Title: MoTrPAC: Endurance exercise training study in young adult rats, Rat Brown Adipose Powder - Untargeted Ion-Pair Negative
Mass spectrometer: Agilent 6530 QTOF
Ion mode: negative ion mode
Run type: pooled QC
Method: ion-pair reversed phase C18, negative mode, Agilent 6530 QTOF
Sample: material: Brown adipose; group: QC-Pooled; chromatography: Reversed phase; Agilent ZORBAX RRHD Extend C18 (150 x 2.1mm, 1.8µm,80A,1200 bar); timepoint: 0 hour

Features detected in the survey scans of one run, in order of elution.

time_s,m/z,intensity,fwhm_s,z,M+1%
92,203.093,4.3e3,11,-,-
92,361.080,3.8e3,13,-,-
92,437.063,2.1e3,10,-,-
92,278.982,2.1e3,12,-,-
93,374.037,2.6e3,12,-,-
94,669.143,2.6e3,13,-,-
95,605.115,4.7e3,7,-,-
95,627.096,2.8e3,16,-,-
95,486.078,2.6e3,15,-,-
95,790.093,2.5e3,12,-,-
95,768.119,2.3e3,7,-,-
96,253.094,2.9e3,6,-,-
97,1035.936,7.6e3,3,-,-
97,281.031,5.8e3,10,-,-
97,318.984,3.0e3,13,-,-
97,119.036,2.5e3,17,-,-
98,222.015,5.4e3,15,-,-
98,444.032,5.2e3,9,-,-
98,287.007,3.9e3,11,-,-
98,607.030,2.4e3,9,-,-
98,481.985,2.2e3,13,-,-
99,378.998,4.4e3,9,-,-
99,320.075,3.8e3,18,-,-
99,337.956,3.6e3,10,-,-
99,298.001,3.2e3,12,-,-
99,239.938,3.1e3,14,-,-
99,466.013,3.1e3,11,-,-
99,255.953,3.1e3,11,-,-
99,419.959,2.7e3,9,-,-
99,542.004,2.1e3,10,-,-
100,267.110,7.4e3,9,-,-
100,422.966,3.0e3,11,-,-
100,460.003,2.8e3,18,-,-
100,477.973,2.4e3,35,-,-
101,319.984,7.1e3,14,-,-
101,302.065,4.5e3,22,-,-
101,326.002,2.8e3,21,-,-
101,333.120,2.3e3,8,-,-
101,367.034,2.1e3,5,-,-
102,243.064,3.4e3,9,-,-
103,483.988,3.2e3,23,-,-
104,401.986,5.1e3,19,-,-
104,245.033,2.3e3,15,-,-
105,269.010,2.2e3,8,-,-
107,470.040,2.6e3,11,-,-
108,388.036,3.9e3,9,-,-
108,148.044,3.3e3,7,-,-
108,394.963,2.9e3,15,-,-
109,230.047,4.0e3,7,-,-
109,324.008,2.5e3,6,-,-
109,563.989,2.3e3,19,-,-
109,552.043,2.1e3,7,-,-
110,59.015,6.3e3,43,-,-
110,306.034,4.6e3,9,-,-
110,194.906,2.2e3,24,-,-
110,534.924,2.1e3,11,-,-
110,360.127,2.0e3,8,-,-
110,61.989,2.8e3,17,-,-
110,496.960,2.6e3,8,-,-
110,286.105,2.6e3,8,-,-
111,236.972,6.5e3,34,-,-
111,143.992,3.8e3,19,-,-
111,387.027,3.2e3,23,-,-
111,208.985,2.9e3,20,-,-
111,218.007,2.7e3,30,-,-
111,494.938,2.4e3,9,-,-
112,398.982,9.3e3,27,-,-
112,456.997,7.6e3,24,1,24
112,206.011,5.7e3,22,-,-
112,434.950,3.6e3,24,-,-
112,598.958,2.9e3,21,-,-
112,528.006,2.3e3,26,-,-
113,621.001,4.6e3,18,1,33
113,364.001,4.1e3,21,-,-
113,146.966,3.6e3,21,-,-
113,410.940,2.8e3,22,-,-
113,382.012,2.6e3,24,-,-
113,732.935,2.2e3,23,-,-
113,616.923,2.1e3,17,-,-
114,474.969,9.0e3,25,1,26
114,400.980,5.1e3,35,-,-
114,562.988,5.1e3,20,-,-
114,446.004,3.3e3,21,-,-
114,481.988,2.8e3,7,-,-
114,703.004,2.4e3,17,-,-
114,271.005,2.2e3,36,-,-
115,556.972,9.1e3,21,1,23
115,539.000,7.4e3,21,-,-
115,392.966,6.7e3,27,-,-
115,638.974,5.5e3,25,1,38
115,545.016,4.7e3,19,1,30
115,574.948,4.5e3,17,-,-
115,482.984,4.1e3,25,-,-
115,305.024,3.6e3,25,-,-
115,720.975,3.1e3,20,-,-
115,374.928,2.6e3,16,-,-
115,463.976,2.5e3,15,-,-
115,614.983,2.4e3,13,-,-
115,577.945,2.1e3,30,-,-
115,368.924,2.1e3,29,-,-
115,219.979,2.1e3,14,-,-
116,374.993,1.0e4,24,-,-
116,498.981,4.5e3,24,-,-
116,532.924,2.9e3,10,-,-
116,281.997,2.9e3,23,-,-
116,654.952,2.6e3,17,-,-
116,514.951,2.5e3,5,-,-
116,559.970,2.3e3,23,-,-
116,381.973,2.1e3,20,-,-
117,318.976,3.4e3,27,-,-
117,223.021,3.2e3,29,-,-
117,296.901,3.1e3,16,-,-
117,233.000,2.9e3,11,-,-
117,580.983,2.7e3,20,-,-
117,232.870,2.7e3,23,-,-
117,644.987,2.5e3,27,-,-
117,550.892,2.4e3,20,-,-
117,399.109,2.3e3,13,-,-
117,368.919,2.1e3,11,-,-
117,578.958,2.0e3,8,-,-
118,480.986,8.6e3,25,-,-
118,416.976,5.5e3,15,-,-
118,281.126,4.3e3,20,-,-
118,592.937,3.6e3,21,1,53
118,378.905,3.4e3,16,-,-
118,656.954,3.1e3,25,1,61
118,494.944,2.6e3,11,-,-
118,627.017,2.4e3,23,-,-
118,451.009,2.3e3,8,-,-
118,650.929,2.1e3,26,-,-
118,403.017,2.1e3,7,-,-
119,572.968,4.1e3,9,-,-
119,252.968,3.8e3,10,-,-
119,293.050,3.8e3,9,-,-
119,282.027,3.7e3,11,-,-
119,576.943,3.5e3,27,-,-
119,714.959,3.1e3,22,-,-
119,412.939,2.1e3,9,-,-
119,399.981,2.1e3,26,-,-
120,397.005,8.9e3,10,1,20
120,250.972,7.2e3,11,-,-
120,479.004,4.2e3,10,-,-
120,496.976,3.4e3,11,-,-
120,632.955,2.9e3,21,-,-
120,533.015,2.7e3,13,-,-
120,640.972,2.6e3,26,-,-
120,505.000,2.5e3,25,-,-
120,674.940,2.5e3,20,-,-
120,410.950,2.4e3,11,-,-
120,662.982,2.1e3,9,-,-
120,220.009,2.1e3,13,-,-
120,481.983,2.1e3,11,-,-
120,534.925,2.0e3,10,-,-
121,316.979,6.6e3,30,-,-
121,414.977,5.9e3,11,1,21
121,334.974,4.2e3,16,-,-
121,293.020,4.0e3,9,-,-
121,510.934,3.8e3,16,-,-
121,321.019,3.7e3,12,-,-
121,274.948,3.1e3,10,-,-
121,554.988,2.2e3,11,-,-
122,375.021,7.7e3,12,-,-
122,332.976,6.3e3,11,-,-
122,315.003,4.5e3,10,-,-
122,574.958,4.3e3,9,-,-
122,490.967,4.0e3,11,-,-
122,492.954,4.0e3,16,-,-
122,508.937,3.2e3,11,-,-
122,423.000,3.1e3,25,-,-
122,451.039,2.8e3,7,-,-
122,340.994,2.7e3,24,-,-
122,408.963,2.6e3,11,-,-
122,590.939,2.3e3,13,-,-
123,516.954,4.1e3,20,-,-
123,511.950,2.3e3,20,-,-
127,420.060,3.3e3,6,-,-
127,356.028,2.5e3,9,-,-
127,262.070,2.5e3,9,-,-
127,347.086,2.4e3,9,-,-
128,236.004,2.8e3,5,-,-
128,369.161,2.3e3,9,-,-
128,473.064,2.3e3,12,-,-
128,327.063,2.1e3,11,-,-
129,497.152,2.4e3,11,-,-
129,433.122,2.3e3,9,-,-
129,298.022,2.1e3,12,-,-
130,360.131,5.4e3,8,-,-
130,492.241,5.2e3,7,-,-
130,392.153,4.6e3,7,-,-
130,568.225,3.0e3,7,-,-
130,427.103,2.0e3,7,-,-
131,339.163,8.0e3,8,-,-
131,333.143,7.2e3,7,1,21
131,283.163,6.3e3,6,-,-
131,383.135,5.8e3,4,1,32
131,348.193,4.3e3,7,-,-
131,342.173,3.6e3,8,-,-
131,409.130,3.0e3,9,-,-
131,354.083,3.0e3,10,-,-
131,539.210,2.8e3,6,-,-
131,645.318,2.7e3,5,-,-
131,545.229,2.7e3,7,-,-
131,504.195,2.5e3,6,-,-
131,424.178,2.3e3,10,-,-
131,639.298,2.3e3,5,-,-
131,586.195,2.2e3,5,-,-
131,589.317,2.0e3,4,-,-
132,442.262,6.8e3,6,-,-
132,486.222,5.2e3,7,1,25
132,304.103,4.7e3,7,-,-
132,415.149,4.5e3,9,-,-
132,460.236,2.9e3,5,-,-
132,250.952,2.9e3,10,-,-
132,463.201,2.7e3,11,-,-
132,480.202,2.5e3,6,-,-
132,457.183,2.4e3,8,-,-
132,459.120,2.3e3,8,-,-
132,501.271,2.3e3,6,-,-
133,310.122,3.6e3,9,-,-
133,495.251,3.0e3,7,-,-
133,475.155,2.4e3,8,-,-
134,325.042,5.3e3,9,-,-
134,398.063,2.5e3,10,-,-
134,491.133,2.1e3,10,-,-
135,424.139,2.7e3,13,-,-
135,481.134,2.7e3,6,-,-
136,480.987,2.5e3,5,-,-
136,326.988,2.4e3,15,-,-
137,452.084,4.5e3,27,-,-
137,534.087,3.7e3,8,-,-
137,463.013,3.2e3,6,-,-
137,556.973,2.7e3,4,-,-
137,634.064,2.3e3,5,-,-
137,628.046,2.1e3,6,-,-
138,376.100,8.3e3,25,-,-
138,388.052,3.9e3,25,-,-
138,554.058,2.5e3,6,-,-
138,540.106,2.4e3,19,-,-
138,478.145,2.1e3,6,-,-
139,294.097,9.6e3,24,-,-
139,370.080,6.7e3,25,-,-
139,623.134,2.9e3,21,-,-
139,631.222,2.3e3,10,-,-
139,441.091,2.2e3,5,-,-
140,288.077,9.8e3,22,1,15
140,529.177,5.6e3,16,-,-
140,547.150,4.1e3,21,1,36
140,535.198,3.9e3,12,-,-
141,453.195,6.4e3,12,-,-
141,465.146,6.3e3,10,-,-
141,677.343,5.9e3,7,-,-
141,618.223,5.1e3,10,1,29
141,377.123,4.9e3,9,1,31
141,306.053,4.8e3,12,-,-
141,512.228,4.2e3,8,-,-
141,111.021,3.1e3,14,-,-
141,700.227,2.7e3,11,-,-
141,771.300,2.6e3,7,-,-
141,589.260,2.5e3,7,-,-
141,735.258,2.2e3,7,-,-
141,688.283,2.1e3,7,-,-
141,252.048,2.1e3,21,-,-
141,573.211,2.1e3,7,-,-
141,606.175,2.1e3,12,-,-
142,212.091,1.0e4,12,-,-
142,613.313,9.8e3,6,1,25
142,359.151,8.4e3,9,1,22
142,383.143,8.1e3,9,1,28
142,536.219,7.9e3,8,1,24
142,619.333,7.1e3,5,-,-
142,310.151,6.1e3,9,-,-
142,530.286,5.7e3,8,-,-
142,754.437,5.1e3,7,-,-
142,288.181,4.9e3,7,-,-
142,294.202,4.9e3,7,-,-
142,671.324,4.8e3,8,-,-
142,283.105,4.7e3,9,-,-
142,447.280,4.5e3,7,-,-
142,377.207,4.4e3,8,-,-
142,607.378,4.3e3,7,-,-
142,179.057,4.0e3,10,-,-
142,612.204,3.9e3,11,-,-
142,624.243,3.9e3,8,-,-
142,600.357,3.9e3,6,-,-
142,459.228,3.6e3,5,-,-
142,215.065,3.6e3,8,-,-
142,683.364,3.5e3,8,-,-
142,848.393,3.1e3,5,-,-
142,370.187,3.0e3,9,-,-
142,594.231,3.0e3,10,-,-
142,629.154,2.9e3,21,-,-
142,435.241,2.8e3,5,-,-
142,544.237,2.8e3,7,-,-
142,901.493,2.7e3,5,-,-
142,612.302,2.7e3,7,-,-
142,523.264,2.6e3,6,-,-
142,611.306,2.6e3,5,-,-
142,907.514,2.6e3,5,-,-
142,458.230,2.6e3,7,-,-
142,919.464,2.5e3,5,-,-
142,665.305,2.5e3,8,-,-
142,771.403,2.4e3,4,-,-
142,696.309,2.4e3,5,-,-
142,487.089,2.4e3,7,-,-
142,548.259,2.3e3,7,-,-
142,133.924,2.3e3,12,-,-
142,539.226,2.2e3,6,-,-
142,701.334,2.2e3,6,-,-
142,765.377,2.2e3,6,-,-
142,450.195,2.2e3,4,-,-
142,836.440,2.1e3,5,-,-
142,583.239,2.1e3,8,-,-
142,694.306,2.1e3,7,-,-
142,541.234,2.1e3,7,-,-
142,599.249,2.1e3,7,-,-
143,132.924,9.8e3,15,-,-
143,589.320,9.1e3,7,1,24
143,316.172,7.7e3,7,-,-
143,430.224,7.2e3,7,-,-
143,441.260,7.1e3,6,-,-
143,114.935,6.9e3,16,-,-
143,607.293,6.8e3,7,1,33
143,748.418,6.6e3,7,-,-
143,542.240,6.4e3,9,-,-
143,379.174,5.1e3,8,-,-
143,766.390,5.1e3,7,1,38
143,600.250,5.0e3,10,-,-
143,115.921,4.8e3,13,-,-
143,448.195,4.8e3,7,-,-
143,462.233,4.4e3,7,-,-
143,567.192,4.4e3,9,-,-
143,760.369,4.3e3,5,-,-
143,689.296,4.2e3,7,-,-
143,389.163,4.2e3,9,-,-
143,600.156,4.2e3,6,1,36
143,772.410,4.2e3,6,-,-
143,742.398,4.1e3,7,-,-
143,555.235,4.1e3,9,-,-
143,594.338,4.0e3,6,-,-
143,695.316,4.0e3,8,-,-
143,594.139,3.8e3,7,-,-
143,564.184,3.8e3,6,-,-
143,760.454,3.7e3,5,-,-
143,576.163,3.5e3,8,-,-
143,441.057,3.4e3,9,-,-
143,830.420,3.3e3,6,-,-
143,430.162,3.2e3,8,-,-
143,561.170,3.2e3,10,-,-
143,454.301,3.1e3,7,-,-
143,549.218,3.1e3,10,-,-
143,276.026,3.1e3,20,-,-
143,461.234,2.9e3,6,-,-
143,569.188,2.9e3,8,-,-
143,466.256,2.9e3,6,-,-
143,530.198,2.8e3,6,-,-
143,309.064,2.8e3,8,-,-
143,753.327,2.7e3,8,-,-
143,683.277,2.7e3,6,-,-
143,618.328,2.7e3,5,-,-
143,457.230,2.6e3,4,-,-
143,925.487,2.6e3,4,-,-
143,720.269,2.6e3,7,-,-
143,303.043,2.6e3,4,-,-
143,221.085,2.5e3,9,-,-
143,759.351,2.4e3,8,-,-
143,462.140,2.4e3,11,-,-
143,697.315,2.4e3,5,-,-
143,777.320,2.4e3,8,-,-
143,753.235,2.3e3,7,-,-
143,708.312,2.3e3,7,-,-
143,682.254,2.3e3,18,-,-
143,748.211,2.2e3,6,-,-
143,382.128,2.2e3,8,-,-
143,135.104,2.2e3,8,-,-
143,774.408,2.1e3,4,-,-
143,314.067,2.1e3,10,-,-
144,368.078,8.2e3,12,1,28
144,218.111,7.9e3,13,-,-
144,423.084,6.9e3,10,1,21
144,277.084,5.5e3,9,-,-
144,429.104,5.1e3,11,-,-
144,312.070,4.2e3,21,-,-
144,606.272,4.2e3,10,-,-
144,582.182,3.9e3,9,-,-
144,523.158,3.9e3,21,-,-
144,270.006,3.8e3,14,-,-
144,471.166,3.0e3,11,-,-
144,436.095,2.9e3,12,-,-
144,583.300,2.8e3,6,-,-
144,366.173,2.7e3,11,-,-
144,549.149,2.6e3,11,-,-
144,588.205,2.6e3,7,-,-
144,200.058,2.5e3,12,-,-
144,386.155,2.5e3,9,-,-
144,842.374,2.4e3,7,-,-
144,438.053,2.3e3,9,-,-
144,293.093,2.3e3,8,-,-
144,621.330,2.2e3,5,-,-
144,466.146,2.2e3,7,-,-
144,447.076,2.1e3,7,-,-
